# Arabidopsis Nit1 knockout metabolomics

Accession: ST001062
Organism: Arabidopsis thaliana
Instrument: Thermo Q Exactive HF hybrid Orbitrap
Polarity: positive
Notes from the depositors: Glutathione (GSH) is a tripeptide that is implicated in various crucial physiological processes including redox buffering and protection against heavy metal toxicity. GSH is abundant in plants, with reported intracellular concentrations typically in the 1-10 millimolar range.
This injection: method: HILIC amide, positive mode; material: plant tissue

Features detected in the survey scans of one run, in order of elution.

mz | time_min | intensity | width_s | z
528.181 | 5.42 | 1.3e6 | 2 | 1
366.128 | 5.42 | 9.2e5 | 2 | 1
289.134 | 5.42 | 6.3e5 | 2 | -
473.153 | 5.42 | 5.3e5 | 2 | 1
127.123 | 5.43 | 2.1e6 | 2 | -
305.117 | 5.43 | 9.1e5 | 3 | 1
376.161 | 5.43 | 7.7e5 | 5 | 1
275.111 | 5.43 | 5.4e5 | 5 | -
104.107 | 5.44 | 2.5e6 | 12 | -
146.083 | 5.44 | 2.1e6 | 48 | -
118.032 | 5.45 | 3.0e6 | 2 | 1
118.065 | 5.45 | 2.8e6 | 20 | -
357.104 | 5.45 | 1.9e6 | 3 | -
366.178 | 5.45 | 1.5e6 | 4 | 1
807.346 | 5.45 | 1.3e6 | 4 | 1
390.213 | 5.45 | 6.1e5 | 3 | -
402.122 | 5.45 | 2.8e6 | 3 | 1
240.069 | 5.45 | 2.4e6 | 3 | 1
144.982 | 5.45 | 1.8e6 | 21 | -
234.124 | 5.45 | 8.2e5 | 3 | -
93.070 | 5.45 | 5.6e5 | 4 | -
270.155 | 5.46 | 2.1e6 | 5 | 1
341.163 | 5.46 | 2.1e6 | 4 | 1
253.128 | 5.46 | 1.4e6 | 5 | 1
279.120 | 5.47 | 1.7e6 | 5 | 1
531.129 | 5.47 | 1.4e6 | 5 | 1
126.066 | 5.47 | 1.3e6 | 3 | -
720.126 | 5.47 | 8.3e5 | 4 | -
704.153 | 5.47 | 8.2e5 | 4 | 1
556.240 | 5.47 | 8.0e5 | 5 | 1
101.079 | 5.47 | 5.7e5 | 149 | -
120.066 | 5.48 | 1.2e6 | 3 | -
552.208 | 5.48 | 1.1e6 | 2 | 1
460.145 | 5.48 | 6.9e5 | 3 | -
72.081 | 5.48 | 6.0e5 | 4 | -
414.162 | 5.48 | 5.6e5 | 5 | -
307.177 | 5.49 | 3.0e6 | 5 | 1
91.054 | 5.49 | 2.2e6 | 8 | -
130.065 | 5.49 | 2.1e6 | 5 | 1
96.081 | 5.49 | 2.0e6 | 1 | 1
458.239 | 5.49 | 1.0e6 | 2 | 1
397.165 | 5.49 | 7.1e5 | 6 | 1
441.100 | 5.50 | 9.8e5 | 3 | -
225.076 | 5.50 | 7.5e5 | 5 | -
105.070 | 5.50 | 6.5e5 | 3 | -
321.108 | 5.51 | 3.8e6 | 3 | 1
453.103 | 5.51 | 2.9e6 | 3 | 1
340.079 | 5.51 | 2.7e6 | 5 | -
394.076 | 5.51 | 5.9e5 | 5 | -
89.526 | 5.51 | 3.7e6 | 5 | -
175.039 | 5.51 | 3.6e6 | 7 | 1
96.081 | 5.51 | 3.3e6 | 2 | 1
147.044 | 5.51 | 2.7e6 | 7 | 1
89.528 | 5.51 | 2.3e6 | 6 | -
436.076 | 5.51 | 1.3e6 | 3 | -
145.050 | 5.51 | 1.1e6 | 4 | -
378.102 | 5.51 | 7.8e5 | 5 | -
229.107 | 5.51 | 7.7e5 | 3 | -
119.049 | 5.52 | 1.5e6 | 7 | 1
310.132 | 5.52 | 1.4e6 | 3 | -
148.079 | 5.53 | 4.2e6 | 2 | -
74.071 | 5.53 | 4.1e6 | 3 | 1
395.131 | 5.53 | 1.2e6 | 3 | -
191.143 | 5.53 | 9.6e5 | 5 | 1
457.207 | 5.53 | 5.3e5 | 5 | -
84.081 | 5.54 | 3.5e6 | 3 | 1
647.272 | 5.54 | 1.5e6 | 3 | 1
118.086 | 5.54 | 8.4e5 | 16 | -
74.071 | 5.54 | 3.6e6 | 4 | 1
719.123 | 5.55 | 4.6e6 | 6 | 1
385.125 | 5.55 | 4.0e6 | 8 | 1
406.171 | 5.55 | 1.6e6 | 3 | 1
488.141 | 5.55 | 1.1e6 | 6 | 1
427.101 | 5.55 | 8.4e5 | 2 | -
466.293 | 5.55 | 7.0e5 | 2 | -
747.325 | 5.55 | 6.9e5 | 2 | 1
467.203 | 5.55 | 6.8e5 | 5 | 1
428.155 | 5.55 | 6.2e5 | 5 | -
411.127 | 5.55 | 6.1e5 | 2 | -
440.131 | 5.55 | 6.0e5 | 2 | -
439.158 | 5.55 | 5.5e5 | 2 | -
235.100 | 5.57 | 1.2e6 | 3 | -
102.128 | 5.59 | 3.0e6 | 14 | -
130.098 | 5.59 | 2.5e6 | 4 | 1
721.126 | 5.59 | 6.7e5 | 6 | 1
466.293 | 5.59 | 5.5e5 | 2 | 1
129.102 | 5.60 | 2.4e6 | 13 | 1
104.107 | 5.60 | 1.3e6 | 5 | -
69.291 | 5.60 | 5.4e5 | 4 | -
118.065 | 5.61 | 2.1e6 | 4 | -
145.050 | 5.61 | 8.7e5 | 4 | -
229.107 | 5.61 | 1.0e6 | 4 | 1
69.290 | 5.61 | 8.1e5 | 4 | -
287.110 | 5.62 | 2.3e6 | 3 | 1
303.084 | 5.62 | 1.6e6 | 3 | 1
118.086 | 5.62 | 1.1e6 | 11 | -
116.071 | 5.62 | 7.6e5 | 51 | -
368.192 | 5.63 | 3.2e6 | 3 | 1
577.169 | 5.63 | 7.4e5 | 5 | -
561.195 | 5.63 | 7.1e5 | 5 | 1
